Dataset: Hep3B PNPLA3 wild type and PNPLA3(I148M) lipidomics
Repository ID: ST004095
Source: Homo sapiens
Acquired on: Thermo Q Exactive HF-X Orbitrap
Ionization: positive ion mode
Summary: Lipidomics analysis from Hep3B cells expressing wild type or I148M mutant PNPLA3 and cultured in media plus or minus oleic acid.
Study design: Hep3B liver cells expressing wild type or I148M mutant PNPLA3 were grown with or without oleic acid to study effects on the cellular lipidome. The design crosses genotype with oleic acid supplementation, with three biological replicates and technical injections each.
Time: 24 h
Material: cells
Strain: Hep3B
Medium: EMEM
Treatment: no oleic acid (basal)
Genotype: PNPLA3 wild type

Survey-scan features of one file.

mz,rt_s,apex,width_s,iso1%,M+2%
631.5654,990,2.6e6,5,43,13
862.6310,990,9.3e5,5,61,-
693.6141,990,5.9e5,5,-,-
648.6285,991,2.5e6,5,50,18
630.6184,991,1.9e6,5,43,-
670.6087,991,1.1e6,5,61,-
579.5346,992,4.8e6,5,42,10
313.2736,992,3.9e6,9,22,-
780.6712,992,2.1e6,5,50,15
820.6626,992,1.6e6,6,52,-
826.6686,992,5.6e5,47,-,-
341.3050,993,6.6e6,5,23,-
1216.0655,993,4.8e6,5,78,34
1242.0812,993,4.8e6,5,84,34
635.5012,993,3.2e6,5,38,14
339.2893,993,3.2e6,9,27,-
656.5953,993,3.2e6,5,-,-
605.5503,993,3.1e6,12,-,-
830.7082,993,1.5e6,6,45,-
642.5941,993,1.3e6,12,21,-
1237.1254,993,1.0e6,5,78,40
1211.1111,993,9.8e5,5,80,38
678.6509,993,8.7e5,5,-,-
1253.1345,993,7.9e5,4,73,34
1232.0392,993,5.7e5,4,74,-
678.6033,993,5.1e5,5,-,-
965.8643,994,7.3e5,8,64,-
1258.0542,994,5.6e5,5,74,31
606.6190,995,5.1e5,5,39,-
732.5900,996,7.3e5,7,39,-
826.6309,998,1.3e6,8,44,12
758.6059,999,1.8e6,10,45,-
692.6176,999,8.2e5,8,46,-
697.5739,999,7.1e5,5,33,-
831.6656,999,5.8e5,16,-,-
602.5844,1000,7.5e5,5,41,-
624.6409,1000,5.3e5,5,-,-
580.6026,1000,4.3e6,6,44,6
676.6715,1002,1.5e6,6,45,-
684.6501,1002,1.2e6,5,-,-
850.6295,1002,9.6e5,5,53,-
622.6128,1002,5.3e5,6,42,-
1318.2331,1003,5.4e6,5,95,42
686.5850,1003,3.7e6,5,44,15
612.6078,1003,2.7e6,5,42,11
974.7499,1003,2.3e6,5,60,21
1296.2509,1003,2.2e6,5,90,46
654.6128,1003,1.7e6,6,53,-
684.6119,1003,1.2e6,146,-,-
264.2684,1003,9.8e5,5,-,-
1302.2430,1003,8.7e5,5,103,54
706.6816,1003,6.5e5,5,-,-
1280.2560,1003,5.1e5,3,96,-
777.7806,1003,5.0e5,5,-,-
856.6785,1004,1.3e6,19,50,17
830.6620,1004,1.3e6,36,-,-
654.6398,1004,5.5e5,7,39,-
874.6685,1004,5.3e5,17,56,-
823.6667,1005,2.0e6,15,-,-
808.6214,1006,2.7e6,7,54,10
838.6311,1006,2.2e6,7,53,24
986.9186,1006,5.6e5,4,-,-
1011.9174,1007,2.2e6,7,100,-
989.8623,1007,1.7e6,7,66,26
947.9113,1008,3.2e6,7,71,25
829.6966,1008,2.4e6,6,24,22
810.6820,1008,1.7e6,5,49,-
760.6214,1009,5.8e5,7,52,-
628.6000,1012,2.6e6,5,50,-
650.6571,1012,1.7e6,5,46,-
838.7115,1012,1.0e6,6,57,-
666.6523,1013,4.7e6,6,42,10
660.5691,1013,1.8e6,5,47,15
1266.2021,1013,1.2e6,4,106,54
586.5923,1013,9.4e5,5,43,-
634.6133,1013,6.3e5,5,59,-
714.6893,1014,7.0e5,7,50,-
697.6621,1014,6.5e5,6,43,-
774.7076,1014,5.0e5,153,-,-
674.6454,1015,1.3e6,5,50,-
696.6261,1015,8.6e5,6,47,-
656.6341,1015,8.4e5,7,43,-
671.5590,1015,6.7e5,5,47,-
1102.8042,1016,5.6e5,11,62,-
1076.7888,1016,5.1e5,10,80,-
826.6295,1017,5.4e5,6,50,-
1054.2971,1018,3.2e6,5,100,96
828.6475,1019,4.6e6,8,51,-
636.6290,1020,1.1e6,5,-,-
662.6446,1020,1.0e6,6,-,-
800.6517,1020,8.7e5,20,-,-
644.6326,1020,6.5e5,5,-,-
773.6206,1022,6.2e5,6,-,-
768.6713,1022,5.0e5,7,47,-
751.5637,1023,9.5e5,6,57,-
698.6083,1023,7.6e5,7,-,-
703.5678,1023,5.1e5,11,50,-
746.6058,1023,4.9e5,6,60,-
944.7094,1026,1.1e6,17,51,23
686.5851,1027,2.6e6,6,42,13
1318.2330,1027,2.5e6,5,98,52
612.6080,1027,1.5e6,5,53,-
654.6379,1027,1.0e6,6,49,-
1296.2509,1027,8.8e5,4,92,-
620.6340,1027,6.8e5,5,39,-
706.6812,1027,4.9e5,5,-,-
876.6852,1028,1.3e6,27,60,-
802.6318,1029,6.1e6,7,53,15
383.3306,1030,8.6e5,5,-,-
723.6016,1031,4.4e6,171,46,-
644.6342,1034,2.3e6,5,52,-
662.6445,1035,3.1e6,5,52,16
684.6274,1035,2.7e6,5,-,-
727.5637,1035,1.6e6,13,48,14
624.6286,1035,1.3e6,5,51,-
706.6815,1035,9.7e5,5,61,-
646.6480,1035,9.5e5,5,44,-
722.6099,1035,7.2e5,13,-,-
897.7122,1035,5.9e5,38,35,-
749.6195,1035,5.8e5,15,49,-
986.8820,1035,5.0e5,30,-,-
776.6528,1037,2.8e6,17,45,14
814.6847,1038,1.9e6,14,-,-
918.6932,1038,1.5e6,14,64,-
896.7082,1038,1.0e6,43,-,-
803.6740,1038,8.9e5,14,-,-
874.6272,1038,8.0e5,4,-,-
821.7090,1038,5.6e5,14,52,-
711.6280,1038,5.1e5,5,50,-
698.6080,1039,1.1e6,11,-,-
650.6423,1039,9.7e5,12,62,-
892.6771,1039,7.6e5,18,68,-
905.6704,1039,7.0e5,14,66,-
797.6905,1039,6.7e5,14,62,-
878.6605,1040,2.9e6,6,57,18
866.6580,1040,7.7e5,15,61,-
854.6946,1040,6.5e5,21,-,-
1025.9313,1040,5.1e5,6,-,-
989.8614,1040,2.9e6,7,67,24
984.9051,1041,5.0e6,4,87,-
1011.9172,1041,4.4e6,7,84,-
920.7091,1041,2.2e6,14,57,-
1026.9461,1041,6.6e5,7,-,-
947.9112,1042,5.3e6,7,69,27
853.6888,1042,1.9e6,25,-,-
703.5666,1042,1.5e6,9,47,21
701.5487,1042,1.2e6,5,-,-
725.6167,1042,1.1e6,12,42,-
819.7125,1042,1.0e6,14,-,-
822.5527,1042,6.9e5,15,-,-
808.9323,1042,6.6e5,15,-,-
369.3514,1043,2.4e6,7,33,-
696.5930,1043,9.4e5,5,60,-
668.6550,1043,6.8e5,5,40,-
293.2107,1044,5.2e5,6,-,-
620.6332,1045,4.8e6,5,41,8
852.6846,1045,3.5e6,21,-,-
874.6574,1045,8.7e5,19,52,-
642.6157,1045,8.7e5,5,44,-
878.7007,1045,7.4e5,31,58,-
384.3255,1045,7.3e5,104,-,-
664.6715,1045,6.3e5,5,-,-
680.6666,1046,3.2e6,6,-,-
674.5834,1046,1.2e6,9,50,16
818.6626,1047,1.9e6,24,-,-
828.6467,1047,1.7e6,6,51,-
1129.3163,1048,2.0e6,5,94,53
1128.3155,1048,1.6e6,5,-,-
1288.1123,1049,1.8e6,7,92,47
1246.1623,1050,2.3e6,6,81,36
1310.1681,1050,2.1e6,6,117,-
673.5742,1050,1.3e6,6,-,-
694.6342,1051,1.3e6,8,62,18
600.6079,1051,8.1e5,7,41,-
688.5202,1051,7.2e5,187,-,-
819.6663,1052,1.0e6,24,-,-
720.6512,1052,6.3e5,9,38,-
383.3307,1053,8.4e5,5,-,-
826.7133,1054,8.3e5,7,67,-
995.9106,1055,5.8e5,8,76,31
656.6317,1056,2.7e6,5,49,-
678.6875,1056,1.8e6,5,48,9
822.6735,1057,2.1e6,34,59,-
647.5587,1057,1.3e6,6,52,-
642.6033,1057,8.4e5,6,40,-
894.6944,1058,2.3e6,19,61,-
662.6443,1058,1.5e6,5,-,-
644.6343,1058,1.2e6,5,53,-
854.6605,1059,1.7e6,6,64,-
271.1515,1059,1.2e6,86,-,-
816.6502,1059,1.1e6,10,58,-
786.6378,1060,7.5e5,7,27,-
745.6564,1061,6.3e6,218,-,-
636.6287,1061,5.8e5,5,-,-
676.6603,1062,3.0e6,7,49,11
698.6426,1062,2.3e6,7,51,13
658.6494,1062,1.9e6,7,56,-
720.6968,1062,4.9e5,7,48,-
865.6893,1063,5.0e5,7,-,-
630.6161,1064,2.1e6,6,48,-
